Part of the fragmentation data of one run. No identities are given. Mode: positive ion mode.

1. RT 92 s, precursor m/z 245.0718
1) 107.085 = 82
2) 121.074 = 49
3) 125.100 = 50
4) 172.134 = 50
5) 180.094 = 67
6) 206.100 = 49
7) 211.097 = 63
8) 217.073 = 94
9) 218.078 = 53
10) 245.070 = 100

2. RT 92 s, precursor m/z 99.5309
1) 80.990 = 100
2) 82.010 = 96

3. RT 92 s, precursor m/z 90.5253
1) 76.518 = 44
2) 79.018 = 79
3) 88.024 = 100
4) 88.468 = 41
5) 90.527 = 23

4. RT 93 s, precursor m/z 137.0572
1) 97.036 = 7
2) 97.992 = 9
3) 102.972 = 39
4) 109.063 = 63
5) 111.037 = 64
6) 114.028 = 94
7) 123.059 = 45
8) 134.941 = 39
9) 137.060 = 100

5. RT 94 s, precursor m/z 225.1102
1) 97.975 = 31
2) 99.046 = 32
3) 127.073 = 56
4) 144.003 = 32
5) 154.042 = 28
6) 171.073 = 33
7) 171.087 = 31
8) 181.872 = 30
9) 183.096 = 36
10) 225.110 = 100

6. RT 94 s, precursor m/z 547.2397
1) 188.071 = 100
2) 205.097 = 54
3) 233.076 = 14
4) 259.107 = 15
5) 275.071 = 15
6) 337.105 = 50
7) 357.059 = 15
8) 369.057 = 14
9) 470.141 = 17
10) 471.496 = 16

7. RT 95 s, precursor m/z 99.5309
1) 81.072 = 83
2) 82.035 = 54
3) 88.025 = 100
4) 97.028 = 66

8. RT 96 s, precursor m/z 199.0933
1) 118.045 = 39
2) 127.043 = 42
3) 135.077 = 61
4) 139.053 = 50
5) 145.062 = 40
6) 159.071 = 42
7) 160.077 = 41
8) 171.083 = 50
9) 182.088 = 47
10) 199.094 = 100

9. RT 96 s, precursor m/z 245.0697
1) 125.094 = 59
2) 145.076 = 43
3) 162.086 = 51
4) 167.085 = 66
5) 171.084 = 40
6) 179.078 = 100
7) 187.098 = 76
8) 193.084 = 48
9) 206.092 = 42
10) 217.073 = 42

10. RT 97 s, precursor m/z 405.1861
1) 181.054 = 33
2) 188.071 = 84
3) 199.064 = 46
4) 205.097 = 100
5) 206.101 = 49
6) 217.072 = 50
7) 245.069 = 99
8) 246.071 = 28
9) 263.078 = 62
10) 265.083 = 27

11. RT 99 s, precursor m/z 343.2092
1) 105.036 = 6
2) 163.076 = 19
3) 181.084 = 6
4) 183.100 = 100
5) 184.103 = 13

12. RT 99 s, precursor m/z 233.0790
1) 95.049 = 12
2) 105.035 = 19
3) 136.082 = 11
4) 172.093 = 22
5) 181.082 = 14
6) 188.034 = 11
7) 191.050 = 17
8) 215.026 = 13
9) 223.140 = 11
10) 233.078 = 100

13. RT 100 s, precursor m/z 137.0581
1) 79.014 = 25
2) 91.053 = 19
3) 92.051 = 31
4) 109.062 = 30
5) 121.039 = 19
6) 122.067 = 35
7) 128.989 = 16
8) 129.043 = 24
9) 135.042 = 25
10) 137.060 = 100

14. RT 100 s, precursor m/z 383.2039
1) 125.112 = 14
2) 143.112 = 13
3) 156.990 = 16
4) 181.082 = 15
5) 183.099 = 49
6) 223.094 = 100
7) 224.091 = 15
8) 225.111 = 55
9) 252.040 = 13
10) 291.136 = 13

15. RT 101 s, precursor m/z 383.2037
1) 165.086 = 17
2) 181.067 = 21
3) 183.099 = 100
4) 188.072 = 20
5) 207.093 = 24
6) 221.080 = 18
7) 222.074 = 17
8) 223.092 = 80
9) 224.098 = 24
10) 225.110 = 50

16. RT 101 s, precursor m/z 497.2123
1) 166.086 = 10
2) 167.072 = 11
3) 182.079 = 10
4) 225.110 = 12
5) 254.112 = 12
6) 297.069 = 10
7) 337.103 = 100
8) 338.108 = 29
9) 385.050 = 12
10) 480.130 = 10

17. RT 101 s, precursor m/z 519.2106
1) 143.112 = 24
2) 146.058 = 30
3) 188.072 = 95
4) 199.111 = 27
5) 201.159 = 34
6) 205.096 = 100
7) 261.142 = 35
8) 345.124 = 29
9) 348.100 = 26
10) 519.216 = 28

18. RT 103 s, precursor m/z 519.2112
1) 188.071 = 100
2) 189.073 = 23
3) 191.039 = 19
4) 205.098 = 74
5) 206.097 = 18
6) 228.136 = 17
7) 269.093 = 19
8) 321.156 = 17
9) 359.137 = 20
10) 459.302 = 18

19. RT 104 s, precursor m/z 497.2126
1) 155.073 = 11
2) 162.080 = 10
3) 167.069 = 11
4) 175.041 = 16
5) 181.069 = 14
6) 188.071 = 17
7) 244.121 = 11
8) 298.137 = 11
9) 337.105 = 100
10) 338.105 = 42

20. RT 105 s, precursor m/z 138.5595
1) 88.025 = 42
2) 93.072 = 43
3) 109.041 = 40
4) 111.078 = 43
5) 116.030 = 40
6) 116.969 = 39
7) 121.038 = 100
8) 125.034 = 53
9) 129.041 = 47
10) 135.024 = 50

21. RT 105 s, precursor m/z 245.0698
1) 130.161 = 67
2) 159.067 = 61
3) 171.082 = 60
4) 172.083 = 47
5) 180.087 = 48
6) 181.055 = 83
7) 199.065 = 65
8) 209.159 = 58
9) 217.072 = 100
10) 229.115 = 57

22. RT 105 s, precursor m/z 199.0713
1) 125.093 = 39
2) 138.131 = 61
3) 162.079 = 38
4) 164.071 = 40
5) 171.085 = 100
6) 175.086 = 30
7) 179.077 = 32
8) 180.092 = 72
9) 182.079 = 29
10) 199.068 = 50

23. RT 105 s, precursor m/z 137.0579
1) 97.994 = 38
2) 109.045 = 41
3) 118.048 = 31
4) 119.000 = 39
5) 119.054 = 32
6) 125.026 = 30
7) 127.053 = 31
8) 134.026 = 32
9) 134.042 = 35
10) 137.059 = 100

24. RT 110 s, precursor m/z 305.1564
1) 116.071 = 25
2) 137.059 = 35
3) 139.038 = 19
4) 199.064 = 20
5) 248.054 = 20
6) 263.090 = 24
7) 265.171 = 30
8) 293.084 = 21
9) 303.192 = 21
10) 305.157 = 100

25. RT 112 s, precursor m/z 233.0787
1) 95.051 = 7
2) 105.037 = 16
3) 125.093 = 10
4) 167.039 = 7
5) 171.071 = 9
6) 172.096 = 19
7) 178.074 = 8
8) 190.134 = 8
9) 197.119 = 8
10) 233.080 = 100

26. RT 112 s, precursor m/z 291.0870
1) 123.044 = 53
2) 132.103 = 41
3) 139.041 = 100
4) 197.049 = 63
5) 199.065 = 64
6) 215.077 = 71
7) 217.082 = 68
8) 245.075 = 46
9) 247.107 = 81
10) 289.215 = 50

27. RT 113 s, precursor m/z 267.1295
1) 170.061 = 44
2) 171.086 = 41
3) 178.072 = 49
4) 179.084 = 60
5) 187.081 = 43
6) 188.089 = 100
7) 191.053 = 40
8) 209.040 = 52
9) 209.080 = 43
10) 249.088 = 45

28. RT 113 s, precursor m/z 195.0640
1) 85.070 = 29
2) 89.011 = 32
3) 109.066 = 26
4) 151.101 = 36
5) 153.096 = 28
6) 163.095 = 31
7) 164.074 = 28
8) 171.089 = 36
9) 184.037 = 28
10) 195.066 = 100

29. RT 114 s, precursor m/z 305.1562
1) 116.068 = 33
2) 131.164 = 20
3) 132.031 = 20
4) 133.038 = 19
5) 201.151 = 21
6) 245.071 = 32
7) 263.076 = 19
8) 283.052 = 20
9) 303.190 = 19
10) 305.158 = 100

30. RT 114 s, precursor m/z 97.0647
1) 96.081 = 40
2) 97.065 = 100

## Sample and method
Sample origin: Homo sapiens
Instrument: maXis (Bruker Daltonics maXis series)
Preparation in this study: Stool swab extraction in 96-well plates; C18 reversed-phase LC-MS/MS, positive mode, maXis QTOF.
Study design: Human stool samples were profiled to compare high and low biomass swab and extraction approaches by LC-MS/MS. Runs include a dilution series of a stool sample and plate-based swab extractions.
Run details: material: human stool
Title: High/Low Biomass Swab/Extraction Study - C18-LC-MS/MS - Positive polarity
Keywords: HighBiomass, LowBiomass
